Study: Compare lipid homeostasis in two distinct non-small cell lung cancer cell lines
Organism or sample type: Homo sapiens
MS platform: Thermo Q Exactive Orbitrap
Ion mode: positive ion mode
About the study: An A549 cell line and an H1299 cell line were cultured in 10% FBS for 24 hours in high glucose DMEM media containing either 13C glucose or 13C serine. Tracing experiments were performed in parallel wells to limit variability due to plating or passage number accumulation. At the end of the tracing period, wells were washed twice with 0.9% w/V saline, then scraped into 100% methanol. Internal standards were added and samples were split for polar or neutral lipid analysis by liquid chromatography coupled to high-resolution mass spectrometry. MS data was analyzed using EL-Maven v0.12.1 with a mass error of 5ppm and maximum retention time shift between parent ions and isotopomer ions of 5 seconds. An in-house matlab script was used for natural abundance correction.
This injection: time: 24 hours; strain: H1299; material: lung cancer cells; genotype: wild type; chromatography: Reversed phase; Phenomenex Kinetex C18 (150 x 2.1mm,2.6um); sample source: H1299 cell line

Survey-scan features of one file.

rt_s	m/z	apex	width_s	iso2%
711	1249.7396	3.1e5	5	-
712	850.5461	1.5e6	4	-
712	614.3818	1.2e6	6	-
712	652.5286	1.1e6	6	35
712	929.5851	4.8e5	6	36
712	627.4253	3.2e5	6	-
712	828.5642	1.7e6	5	15
712	845.5905	9.6e5	5	13
712	862.6250	5.5e5	9	-
712	784.5120	4.3e5	9	-
712	1227.7572	4.1e5	5	26
712	844.6143	3.6e5	6	-
713	605.3765	8.2e5	6	-
713	567.5281	3.7e5	6	-
714	604.5289	1.3e6	13	-
714	898.5923	9.1e5	5	84
714	897.5891	6.9e5	6	-
714	644.5821	5.9e5	6	28
714	920.5735	3.7e5	7	83
714	902.5754	2.7e6	5	32
714	638.5621	2.0e6	6	-
714	640.5688	1.9e6	6	75
714	636.5553	1.5e6	5	-
714	907.5307	1.5e6	7	28
714	639.5654	1.4e6	5	-
714	637.5588	1.2e6	6	-
714	635.5519	1.0e6	4	-
714	634.5486	9.2e5	6	-
714	894.5791	7.9e5	6	87
714	913.6117	6.4e5	5	-
714	911.6047	5.8e5	7	-
714	633.5453	5.6e5	6	-
714	919.6320	5.3e5	5	57
714	916.5602	3.9e5	6	87
714	606.5356	3.9e5	13	-
714	864.5588	3.9e5	13	-
715	915.6186	7.6e5	6	88
715	902.6054	5.6e5	5	58
715	926.5150	3.2e5	6	-
715	672.5406	5.0e5	5	-
716	660.5503	3.8e5	6	-
717	681.5170	2.9e6	6	-
717	685.5303	2.6e6	6	-
717	703.5901	2.3e6	6	47
717	707.6037	3.0e5	7	-
717	684.5269	3.1e6	6	-
717	682.5203	2.2e6	6	-
717	837.5384	5.4e5	9	-
717	792.5777	4.1e5	7	-
718	513.5370	5.7e5	5	-
718	748.5121	5.4e5	10	24
718	783.5487	3.9e5	7	-
718	790.5724	3.6e5	5	-
718	837.6425	1.3e6	6	13
718	834.5282	9.3e5	9	-
718	775.5257	7.5e5	7	-
718	793.5816	3.6e5	7	90
718	763.5593	3.5e5	9	-
718	893.6073	3.1e5	5	27
718	789.5682	3.0e5	6	-
719	780.5388	8.0e5	6	-
719	854.6474	5.8e5	5	-
719	752.5227	5.2e5	6	-
719	774.5728	1.3e6	6	23
719	791.5754	3.1e5	6	-
720	613.2715	5.3e5	5	-
720	776.5288	3.3e5	7	-
720	852.5588	3.1e5	7	36
721	592.5289	1.2e6	5	-
721	594.5355	4.1e5	7	27
721	762.5303	2.1e6	5	9
721	614.5627	3.3e5	7	84
721	589.5188	3.2e5	6	-
722	757.5746	2.2e6	5	11
722	740.5482	1.7e6	5	-
722	813.5381	6.2e5	9	-
722	567.5283	5.6e5	5	-
722	810.5282	9.0e5	9	30
722	601.5188	8.1e5	6	25
722	575.5836	5.8e5	5	-
722	612.5560	3.8e5	6	-
722	824.5764	3.6e5	6	-
722	822.5695	3.1e5	4	-
723	1065.7038	1.2e6	6	22
723	564.5468	1.2e6	5	-
723	566.5535	1.1e6	5	-
723	1087.6866	1.0e6	6	23
723	562.5401	9.5e5	5	-
723	576.5869	8.8e5	5	-
723	574.5803	8.6e5	5	-
723	717.6116	7.7e5	6	-
723	572.5736	7.7e5	5	-
723	570.5666	7.5e5	5	-
723	578.5936	6.0e5	5	-
723	573.5768	5.4e5	6	-
723	560.5334	5.1e5	6	-
723	561.5367	4.4e5	6	-
723	563.5435	6.4e5	5	-
723	551.5033	5.2e5	5	18
723	814.5419	4.6e5	8	-
